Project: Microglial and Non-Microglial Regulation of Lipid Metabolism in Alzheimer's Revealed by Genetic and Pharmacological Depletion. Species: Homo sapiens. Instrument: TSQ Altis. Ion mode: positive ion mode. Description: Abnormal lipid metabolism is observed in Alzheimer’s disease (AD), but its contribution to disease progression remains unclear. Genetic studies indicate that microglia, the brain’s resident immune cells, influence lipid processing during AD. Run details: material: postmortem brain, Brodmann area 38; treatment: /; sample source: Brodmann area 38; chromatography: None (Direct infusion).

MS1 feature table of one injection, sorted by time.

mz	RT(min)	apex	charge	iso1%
777.3	6.55	3.4e5	-	-
621.4	6.55	3.0e5	-	-
966.7	6.55	2.8e5	-	-
824.3	6.55	2.5e5	-	-
840.1	6.55	2.5e5	-	-
747.1	6.56	4.1e5	-	-
720.1	6.56	3.2e5	-	-
626.1	6.56	3.1e5	-	-
660.8	6.56	2.9e5	-	-
746.4	6.56	2.8e5	-	-
866.8	6.56	2.5e5	-	-
684.7	6.57	5.9e5	-	-
914.0	6.57	5.8e5	-	-
780.1	6.57	5.7e5	-	-
912.7	6.57	4.0e5	-	-
927.7	6.57	3.4e5	-	-
634.3	6.57	3.4e5	-	-
667.1	6.57	3.4e5	-	-
921.6	6.57	2.5e5	-	-
648.0	6.57	2.5e5	-	-
913.3	6.57	2.3e5	-	-
629.6	6.59	3.3e5	-	-
686.5	6.59	2.7e5	-	-
867.3	6.59	2.6e5	-	-
656.0	6.59	2.6e5	-	-
880.7	6.59	2.6e5	-	-
698.2	6.59	2.6e5	-	-
973.2	6.59	2.3e5	-	-
826.8	6.59	2.3e5	-	-
673.2	6.60	6.4e5	-	-
664.7	6.60	4.2e5	-	-
662.1	6.60	3.9e5	-	-
713.8	6.60	3.5e5	-	-
610.5	6.60	2.4e5	-	-
806.3	6.61	3.3e5	-	-
718.4	6.61	3.0e5	-	-
714.7	6.61	3.0e5	-	-
642.9	6.61	2.9e5	-	-
897.7	6.61	2.6e5	-	-
959.5	6.61	2.3e5	-	-
